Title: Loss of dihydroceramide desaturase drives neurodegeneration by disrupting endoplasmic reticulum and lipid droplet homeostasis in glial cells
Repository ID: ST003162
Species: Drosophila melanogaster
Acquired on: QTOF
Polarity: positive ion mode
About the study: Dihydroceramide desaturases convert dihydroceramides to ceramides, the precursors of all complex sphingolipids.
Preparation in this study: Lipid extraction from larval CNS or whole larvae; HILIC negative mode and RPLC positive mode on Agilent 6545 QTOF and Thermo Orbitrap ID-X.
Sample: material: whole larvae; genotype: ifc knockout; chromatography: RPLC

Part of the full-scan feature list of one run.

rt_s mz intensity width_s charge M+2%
440 116.073 1.3e3 6 - -
442 454.389 3.6e3 7 1 -
443 427.390 5.6e3 7 - -
446 317.241 2.0e3 96 - -
446 438.379 1.3e3 7 - -
450 240.228 2.0e3 29 - -
452 241.222 3.2e3 87 - -
454 548.344 1.9e3 5 - -
456 116.073 1.3e3 3 - -
457 515.351 2.2e3 6 1 -
458 675.261 5.9e3 5 1 18
458 710.394 4.0e3 6 1 -
458 537.333 3.7e3 5 1 -
458 695.361 1.6e3 6 - -
458 696.378 2.7e3 6 1 -
461 343.147 1.9e3 102 - -
462 442.389 1.4e3 13 - -
469 490.337 2.2e3 11 - -
469 427.304 3.2e3 4 - -
469 82.913 1.3e3 14 - -
470 434.846 2.2e3 160 - -
470 563.265 4.8e3 7 1 11
470 283.282 1.5e3 17 - -
471 342.311 1.2e3 8 - -
471 201.103 2.9e3 83 1 -
471 214.919 2.4e3 341 - -
472 403.233 5.6e3 8 - -
472 296.259 4.7e3 8 1 -
472 280.264 3.5e3 10 - -
472 320.256 1.9e3 9 - -
472 282.279 8.0e3 11 - -
472 288.913 1.8e3 19 - -
472 304.887 1.4e3 50 - -
472 276.196 1.3e3 8 - -
472 228.196 1.3e3 14 - -
473 256.264 2.0e3 8 1 -
473 170.118 1.9e3 5 - -
473 427.312 1.7e3 3 - -
473 298.274 1.6e3 7 - -
473 113.081 1.6e3 19 - -
473 404.237 1.6e3 8 - -
474 236.903 1.8e3 49 - -
474 354.336 1.6e3 11 - -
474 482.324 6.3e3 7 1 7
474 418.878 3.8e3 343 - -
474 504.307 1.3e3 6 - -
475 440.410 5.4e3 6 - -
476 441.415 1.8e3 6 - -
479 68.982 1.5e3 6 - -
488 453.229 2.2e3 22 - -
490 266.244 2.3e3 23 - -
490 456.830 1.6e3 282 - -
490 638.803 1.3e3 143 - -
491 443.392 1.4e3 8 - -
492 439.213 1.8e3 23 - -
493 442.389 4.7e3 8 - -
496 240.229 1.8e3 23 - -
498 414.321 1.3e3 7 - -
499 540.447 1.3e3 7 - -
504 400.380 1.3e3 56 - -
507 354.336 1.3e3 7 - -
510 241.222 3.5e3 10 - -
510 453.228 2.1e3 11 - -
511 355.241 2.0e3 13 - -
513 369.256 2.5e3 11 - -
514 152.107 1.2e3 4 - -
515 313.274 1.3e3 6 - -
516 415.236 1.7e3 6 - -
516 331.285 5.3e3 5 1 -
516 425.214 3.7e3 24 1 -
516 348.311 3.4e3 6 1 -
516 399.259 1.5e3 6 - -
516 567.177 1.3e3 8 - -
516 529.217 1.3e3 6 1 -
517 691.529 8.1e3 4 1 14
517 683.543 3.3e3 6 1 -
517 707.503 3.1e3 5 1 21
517 686.573 2.8e3 4 1 -
517 690.532 1.9e3 4 - -
517 320.256 1.8e3 12 - -
517 551.201 1.7e3 6 - -
517 369.244 3.7e3 6 1 15
517 713.585 2.2e3 5 1 -
517 727.601 1.8e3 5 1 -
517 573.193 1.6e3 7 - -
517 545.196 1.3e3 5 - -
518 354.271 2.9e3 6 - -
518 490.337 1.9e3 15 - -
519 452.395 1.6e3 7 - -
519 383.204 1.3e3 18 - -
527 554.346 1.3e3 6 1 -
531 343.147 1.4e3 24 - -
533 274.156 1.4e3 65 - -
535 240.229 1.6e3 23 - -
535 1136.607 3.2e3 8 3 -
538 118.087 1.3e3 8 - -
540 112.088 1.5e3 14 - -
544 579.426 1.6e3 5 2 -
545 236.903 1.8e3 123 - -
548 369.257 2.6e3 80 1 -
